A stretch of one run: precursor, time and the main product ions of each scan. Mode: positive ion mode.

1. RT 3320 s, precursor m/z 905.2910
- ABUNDANT: 845.6879, 860.6702, 886.9224, 887.8010
- LESS ABUNDANT: 216.0850, 353.1886, 354.0880, 412.3599, 478.2481, 505.4232, 506.5460, 564.3594, 574.5959, 582.5993, 599.5955, 635.5737, 638.3151, 655.5339, 660.7051, 664.5986, 676.7406, 687.6652, 720.6808, 735.7944, 737.5255, 748.7743, 757.8070, 810.9386, 841.8268, 842.5278, 846.5009, 847.6655, 849.5918, 868.7904, 869.6428, 890.4720

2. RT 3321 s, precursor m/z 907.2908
- ABUNDANT: 355.0945, 430.2007, 847.6250, 848.4907, 862.8425, 889.7842
- LESS ABUNDANT: 184.0927, 341.2612, 342.1215, 356.1134, 382.3217, 394.2802, 422.3523, 429.2214, 461.2631, 464.1250, 489.1869, 504.3560, 529.4351, 573.8531, 584.5940, 595.3430, 621.5579, 651.3885, 652.5264, 713.2791, 736.0516, 802.3040, 806.3330, 831.8201, 834.3605, 858.6063, 864.0005, 876.2062, 888.4645, 890.6229

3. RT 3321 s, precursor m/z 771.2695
- ABUNDANT: 183.9847, 713.4910, 729.5123
- LESS ABUNDANT: 630.7180, 631.5972, 673.5238, 712.5980, 728.5079
- LOW ABUNDANCE: 185.0251, 186.0835, 386.3338, 388.4127, 412.2819, 478.3940, 481.3394, 502.6524, 504.4986, 506.5640, 507.3671, 588.5985, 589.5609, 609.4813, 628.6526, 630.0043, 647.6478, 648.5806, 649.5873, 650.5590, 651.6011, 674.5706, 711.4003, 714.2954, 730.4413, 753.7617, 754.5996, 755.5360

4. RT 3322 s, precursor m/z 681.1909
- ABUNDANT: 237.0405
- LESS ABUNDANT: 162.9683, 311.0600, 385.0907, 459.0989
- LOW ABUNDANCE: 206.9913, 280.9655, 355.1196, 429.0143, 662.4799, 663.5443

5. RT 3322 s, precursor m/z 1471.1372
- ABUNDANT: 735.6466, 736.6259
- LESS ABUNDANT: 734.6492, 737.6105, 749.6251, 750.6414
- LOW ABUNDANCE: 748.6001, 751.6499, 819.8674, 820.8004, 821.7533, 822.8386, 917.7651, 918.8115, 919.7086, 920.7139, 1412.1997

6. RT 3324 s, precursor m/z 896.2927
- ABUNDANT: 357.0027, 819.2141
- LESS ABUNDANT: 281.0230, 343.0623, 355.1052, 356.1013, 357.9626, 359.1110, 429.1703, 431.0802, 432.1152, 447.1527, 505.2566, 507.1773, 579.0979, 581.1304, 818.6107, 833.3572, 877.9277
- LOW ABUNDANCE: 270.9486, 283.0812, 371.1131, 373.0736, 374.1440, 430.0985, 433.0533, 446.1500, 448.1460, 504.2853, 506.1662, 521.1866, 580.2599, 711.7166, 803.2545, 817.6185, 832.4850

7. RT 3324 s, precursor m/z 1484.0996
- ABUNDANT: 750.6830
- LESS ABUNDANT: 310.3554, 419.4684, 653.7442, 707.7716, 734.5104, 735.7307, 736.7338, 747.4972, 748.7235, 749.6344, 764.7042, 1116.7379, 1204.2419, 1230.2388, 1425.2350
- LOW ABUNDANCE: 566.5833, 723.4038, 823.6034, 1453.6810, 1466.0320

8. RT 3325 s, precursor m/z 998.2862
- ABUNDANT: 964.2893
- LESS ABUNDANT: 281.0705, 341.0497, 355.1416, 371.1303, 372.1010, 429.1436, 430.1183, 503.1760, 504.2418, 963.1913
- LOW ABUNDANCE: 250.8309, 266.9622, 282.1687, 325.1019, 342.0410, 356.1150, 363.1698, 445.2143, 446.0982, 502.5324, 519.2406, 594.2258, 652.1083, 678.6033, 726.1505, 742.2179, 760.6906, 791.0405, 799.5032, 923.9165, 939.5389, 943.1830, 948.2646, 981.3436, 983.3073

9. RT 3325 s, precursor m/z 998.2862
- ABUNDANT: 963.3722
- LESS ABUNDANT: 281.0765, 341.0325, 355.1777, 371.1581, 429.1518, 445.1770, 503.1833, 519.2950, 962.4878
- LOW ABUNDANCE: 250.9532, 264.1581, 265.1617, 267.0489, 297.0312, 325.0230, 389.1849, 419.2814, 534.6830, 577.2064, 604.5067, 617.4221, 651.1644, 667.3098, 670.7067, 712.5773, 725.3824, 761.2885, 762.0106, 773.6785, 782.7344, 836.9760, 853.0923, 856.1255, 947.0577, 964.1470

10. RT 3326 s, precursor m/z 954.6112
- ABUNDANT: 542.1990, 771.5840, 894.4708, 936.6793
- LESS ABUNDANT: 305.0817, 346.1820, 372.0096, 503.3185, 506.4703, 550.5510, 552.4718, 577.5193, 608.3771, 661.9016, 669.0352, 680.4811, 698.1328, 714.4945, 724.8846, 736.7074, 741.6453, 760.7841, 774.8804, 778.7837, 786.9503, 806.8779, 832.0461, 833.7134, 851.5516, 891.5812, 895.2061, 897.1923, 918.6362, 919.8743, 924.4819, 937.3102

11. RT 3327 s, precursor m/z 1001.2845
- ABUNDANT: 966.1018
- LESS ABUNDANT: 355.1114, 356.1957, 357.0547, 429.2267, 430.2634, 431.1473, 432.1960, 445.1547, 504.0920, 505.4315, 506.1978, 882.8319, 950.4387, 964.6007
- LOW ABUNDANCE: 250.9784, 268.0400, 281.0243, 282.0504, 283.1370, 297.2611, 301.1257, 342.1238, 342.9764, 358.0255, 361.2780, 371.0634, 372.3483, 373.1179, 432.9523, 447.2084, 448.1671, 502.8445, 628.6218, 728.3928, 761.4406

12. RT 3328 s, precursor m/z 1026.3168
- ABUNDANT: 355.0282, 429.0930, 503.1275
- LESS ABUNDANT: 266.9903, 281.0178, 340.9401, 371.0862, 445.1266, 963.2344
- LOW ABUNDANCE: 221.0188, 249.1215, 250.9635, 299.1367, 299.8382, 324.9981, 355.8571, 359.1500, 369.0872, 415.0242, 415.9967, 430.0597, 519.2450, 560.4232, 577.3098, 590.6067, 651.0782, 724.9255, 741.3599, 806.6121, 947.1497, 961.5317, 966.8058, 967.6970, 979.9786, 1008.4480, 1009.1226

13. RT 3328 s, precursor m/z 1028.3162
- ABUNDANT: 355.1107, 371.0938, 429.1492, 431.0642, 503.1826, 965.2520
- LESS ABUNDANT: 267.0769, 281.0800, 282.1370, 283.0663, 340.9800, 342.0332, 343.0552, 356.1447, 357.1568, 371.9713, 373.2398, 430.1613, 447.2189, 504.2010, 505.2209, 519.2749, 904.8988, 949.1989, 951.6952, 963.4210, 964.4225
- LOW ABUNDANCE: 267.8878, 269.0520, 324.9677, 354.0388, 417.1806, 446.1404, 565.1038, 760.5669, 978.0214

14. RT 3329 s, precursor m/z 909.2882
- ABUNDANT: 283.2404, 649.7155, 848.7029, 849.7571, 890.9182, 891.9849
- LESS ABUNDANT: 237.0282, 281.1117, 303.1738, 342.9893, 357.1373, 429.1433, 430.2455, 431.1964, 443.2802, 445.1520, 446.3008, 455.4016, 504.2004, 576.4763, 626.5117, 692.6187, 697.4918, 775.0621, 790.9769, 802.3177, 810.6548, 821.8306, 832.2745, 833.5726, 850.6180, 860.0677, 862.8790, 863.7433, 873.9678, 878.8762

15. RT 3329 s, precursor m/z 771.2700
- ABUNDANT: 183.9892
- LESS ABUNDANT: 629.5505, 630.5367, 673.6155, 727.4280
- LOW ABUNDANCE: 184.9733, 186.0597, 505.3281, 506.6820, 508.5400, 587.6438, 588.5474, 628.6201, 647.5662, 648.5769, 711.4596, 712.4851, 728.4930, 753.6172

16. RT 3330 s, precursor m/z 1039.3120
- ABUNDANT: 457.6837, 777.7947, 802.3436, 864.8883, 915.8209, 975.1094, 980.8165, 985.8291, 1021.9233
- LESS ABUNDANT: 389.9037, 601.5905, 603.2274, 630.5671, 648.7163, 658.4830, 782.7606, 800.2418, 811.5494, 817.3004, 905.6088, 944.3451, 979.7058, 1009.9586, 1018.7467, 1020.8754
- LOW ABUNDANCE: 471.3066, 675.6047, 734.5729

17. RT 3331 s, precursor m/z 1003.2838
- ABUNDANT: 968.3447
- LESS ABUNDANT: 357.1646, 373.2529, 429.1785, 430.1247, 431.2786, 432.2595, 433.1527, 447.1738, 448.0547, 487.5682, 504.2948, 505.2794, 507.2665, 761.7920, 944.8477, 967.2721, 985.5747
- LOW ABUNDANCE: 222.0922, 252.7600, 283.1736, 284.0706, 341.3058, 358.1860, 370.1033, 418.3965, 596.4361, 650.6779, 655.4187, 685.7070, 686.5038, 700.5341, 727.0283, 907.7604, 951.7104, 969.0166

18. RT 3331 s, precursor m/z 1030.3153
- ABUNDANT: 356.1799, 431.1816, 505.3739, 506.1953, 507.2253, 967.2224
- LESS ABUNDANT: 266.8499, 269.0551, 281.1211, 282.0634, 283.1058, 341.1434, 343.1595, 344.1011, 355.1584, 357.3093, 358.0754, 371.1843, 373.3854, 374.1800, 429.1771, 430.2262, 432.1652, 445.3444, 446.1660, 447.2691, 448.2773, 503.2815, 504.2538, 656.7051, 747.8151, 774.8253, 889.7246, 966.2037, 986.8877, 1012.9587

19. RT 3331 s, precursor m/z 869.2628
- ABUNDANT: 184.0733
- LOW ABUNDANCE: 124.1057, 125.0006, 155.8145, 190.7924, 192.9850, 385.3957, 428.6886, 439.6536, 448.7115, 467.3844, 468.1700, 559.8251, 560.0122, 578.5475

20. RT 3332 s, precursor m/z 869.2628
- ABUNDANT: 821.0916, 869.2585
- LESS ABUNDANT: 356.0540, 357.0206, 358.0210, 359.0149, 835.1823
- LOW ABUNDANCE: 184.0326, 283.0511, 283.9933, 355.0662, 360.0895, 373.1431, 374.1075, 375.1448, 431.0795, 432.0634, 433.0805, 447.1185, 448.1197, 449.1462, 505.2133, 506.2072, 507.1550, 509.2701, 523.2183, 532.5345, 580.2540, 581.2171, 582.1486, 583.2381, 729.6995, 810.4551, 819.6162, 851.6111, 852.7567

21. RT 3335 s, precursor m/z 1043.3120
- ABUNDANT: 984.8190, 1025.8737
- LESS ABUNDANT: 223.2185, 310.7950, 356.0954, 425.3677, 427.3699, 457.3700, 460.2775, 525.4230, 542.3688, 553.4659, 564.3838, 589.2230, 683.5532, 696.5797, 699.8298, 714.3228, 718.7935, 760.6880, 761.8179, 802.9224, 824.6172, 860.7861, 886.6448, 949.8638, 953.7327, 965.0526, 983.4030, 985.6545, 987.5115, 999.3973, 1011.8966, 1013.4176
- LOW ABUNDANCE: 267.0760, 776.5846

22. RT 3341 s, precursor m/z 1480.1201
- ABUNDANT: 720.6671, 734.7119, 746.5869, 760.5782
- LESS ABUNDANT: 719.7107, 735.7144, 736.6982, 744.7031, 745.6208, 748.6608, 774.6474, 917.7844, 929.7485, 1421.2788
- LOW ABUNDANCE: 707.5859, 714.5338, 718.5154, 747.5620, 749.9504, 758.7721, 761.6479, 762.7248, 775.6586, 776.9727, 805.7239, 819.8134, 843.5586, 844.5209, 845.5820, 903.6821, 918.7041, 919.7046, 943.7412, 944.8806, 1113.4948, 1173.1176

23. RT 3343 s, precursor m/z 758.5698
- ABUNDANT: 183.9685
- LESS ABUNDANT: 698.5197, 699.5195
- LOW ABUNDANCE: 184.8195, 281.0558, 496.4326, 502.4263, 503.1078, 573.4674, 574.5469, 575.5322, 577.6224, 617.5607, 697.5641, 700.5890, 739.6931, 740.7338

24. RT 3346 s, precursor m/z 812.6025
- ABUNDANT: 183.9824
- LESS ABUNDANT: 184.9759
- LOW ABUNDANCE: 186.0874, 527.3320, 528.4086, 627.6112, 671.6260, 714.6383, 753.5900

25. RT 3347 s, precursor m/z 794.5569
- ABUNDANT: 653.5978
- LESS ABUNDANT: 184.0247, 652.6786
- LOW ABUNDANCE: 614.6777, 651.6697, 654.2726

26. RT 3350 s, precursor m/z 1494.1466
- ABUNDANT: 734.6661, 760.6600
- LESS ABUNDANT: 748.6932, 774.7917
- LOW ABUNDANCE: 734.0360, 735.5087, 761.6983, 819.7843, 917.7384, 943.8042, 1435.2963

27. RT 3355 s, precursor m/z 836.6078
- ABUNDANT: 184.0013
- LESS ABUNDANT: 184.9977, 651.5371
- LOW ABUNDANCE: 185.9722, 267.0233, 340.9727, 342.0130, 343.0656, 355.0092, 356.1378, 357.0410, 371.0761, 372.0608, 373.0280, 429.1367, 430.1465, 431.0611, 445.1392, 446.1536, 447.1286, 652.5723, 776.6132, 777.6239, 818.5673

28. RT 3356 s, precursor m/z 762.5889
- ABUNDANT: 184.0097
- LESS ABUNDANT: 185.0159, 185.9812

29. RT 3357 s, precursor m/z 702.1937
- ABUNDANT: 237.0372
- LESS ABUNDANT: 238.0173, 239.0176, 311.1180
- LOW ABUNDANCE: 207.0048, 208.0699, 209.0267, 312.1911, 313.0709, 355.0677, 356.0905, 357.0356, 364.2901, 365.3167, 385.1206, 386.1596, 387.1963, 388.1108, 389.0355, 428.9704, 430.2016, 431.0658, 561.6517, 670.2228, 684.0177, 685.2497

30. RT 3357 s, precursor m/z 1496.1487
- ABUNDANT: 734.6659, 735.6527, 760.6783, 761.6670, 762.6503
- LESS ABUNDANT: 736.6562, 749.6548, 775.6633, 1437.2122
- LOW ABUNDANCE: 748.6343, 750.6422, 763.7429, 774.6685, 776.6730, 820.7225, 821.8090, 846.7018, 917.6112, 918.7037, 919.7606, 943.6636, 944.7078, 945.7987, 1436.1256

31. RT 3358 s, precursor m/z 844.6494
- ABUNDANT: 659.6310, 703.6279
- LESS ABUNDANT: 183.9693, 784.5552, 785.5922, 826.6539, 844.6550
- LOW ABUNDANCE: 185.0804, 417.3352, 478.4070, 504.5571, 505.5862, 506.4073, 515.4979, 524.5813, 531.5554, 562.5273, 588.2745, 645.5975, 657.8312, 661.6648, 685.7357, 704.5842, 721.5004, 746.9070, 771.6443, 786.6388, 787.4904, 788.4583, 789.4382, 793.1373, 799.7657, 801.6924, 808.4958, 809.7140, 827.7362

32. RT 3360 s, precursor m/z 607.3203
- ABUNDANT: 607.3214
- LESS ABUNDANT: 279.1145, 280.1176
- LOW ABUNDANCE: 216.0864, 223.0520, 224.0555, 225.0521, 241.0622, 242.0652, 243.0673, 281.1204, 297.1237, 298.1285, 299.1304, 335.1763, 336.1802, 337.1838, 343.0855, 344.0911, 345.0921, 353.1874, 354.1919, 355.1927, 361.0962, 362.0996, 399.1432, 400.1523, 401.1576, 418.1614, 419.1632, 438.1335, 439.1305, 494.1920, 495.1965, 550.2475, 551.2590

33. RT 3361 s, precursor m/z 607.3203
- ABUNDANT: 279.1001, 280.0988, 336.1885, 337.1745, 494.2339, 550.3544, 551.2980
- LESS ABUNDANT: 223.0305, 224.0317, 241.0241, 242.0478, 271.2091, 272.1960, 273.1954, 281.0879, 297.0987, 298.1299, 299.0832, 335.2033, 344.0883, 353.1894, 354.2056, 400.1916, 438.2475, 493.2562, 495.2248, 549.3866
- LOW ABUNDANCE: 159.0145, 160.1157, 215.1013, 216.1157, 243.0272, 343.1212, 355.2632, 399.2094, 437.1956

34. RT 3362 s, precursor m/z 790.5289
- ABUNDANT: 649.5940, 747.5752
- LESS ABUNDANT: 184.0469, 605.6351
- LOW ABUNDANCE: 185.0254, 186.0489, 506.3515, 627.6180, 650.3481, 667.6245, 730.5204, 731.6007, 748.3202, 772.7455

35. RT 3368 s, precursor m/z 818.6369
- ABUNDANT: 760.6864
- LESS ABUNDANT: 184.0063, 677.6149
- LOW ABUNDANCE: 633.5908, 676.6622, 758.8101, 759.6685, 774.6550, 775.6639, 800.5691

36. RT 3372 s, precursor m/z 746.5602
- ABUNDANT: 605.5945
- LESS ABUNDANT: 184.0154, 604.6290
- LOW ABUNDANCE: 185.0246, 577.6552, 603.6263, 606.5497, 703.5283, 728.8359

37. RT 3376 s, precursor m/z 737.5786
- ABUNDANT: 184.0732
- LESS ABUNDANT: 185.0769, 186.0775
- LOW ABUNDANCE: 124.9999, 187.0807

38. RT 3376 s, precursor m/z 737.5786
- ABUNDANT: 184.0039
- LESS ABUNDANT: 184.9994, 186.0004
- LOW ABUNDANCE: 187.0446, 479.3479, 481.3802, 498.3738, 694.5363, 719.5330

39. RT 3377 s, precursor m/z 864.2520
- ABUNDANT: 184.0188, 782.6108, 815.1656
- LESS ABUNDANT: 184.9528, 281.0817, 283.3097, 341.0347, 355.1302, 371.1039, 429.1452, 445.1827, 447.1675, 503.2027, 577.3291, 679.6984, 804.5459, 805.6182, 829.2838, 845.7834, 846.5312
- LOW ABUNDANCE: 262.0782, 266.9775, 342.0510, 343.0571, 356.1417, 357.1556, 372.2024, 373.1658, 430.1903, 431.0666, 446.0844, 519.2697, 678.6772, 681.6895, 776.4447, 800.9706

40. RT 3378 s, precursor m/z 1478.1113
- ABUNDANT: 718.6554, 744.7246, 760.6659
- LESS ABUNDANT: 734.6484, 748.7158, 1419.3564
- LOW ABUNDANCE: 668.8735, 706.7756, 720.7627, 732.7301, 733.6700, 735.6630, 742.6702, 746.5736, 757.6997, 758.7133, 759.6653, 761.6713, 762.6649, 774.6281, 775.2531, 775.9272, 790.3744, 802.8540, 810.7896, 876.5149, 877.5677, 901.7728, 910.0261, 917.7881, 919.1399, 943.8007, 944.6022, 969.6425, 1086.5751, 1460.2795

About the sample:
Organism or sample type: Mus musculus
MS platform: LTQ Orbitrap Velos Pro
Time: 1 days
Treatment: mock inoculation (PBS)
Material: lung
Method: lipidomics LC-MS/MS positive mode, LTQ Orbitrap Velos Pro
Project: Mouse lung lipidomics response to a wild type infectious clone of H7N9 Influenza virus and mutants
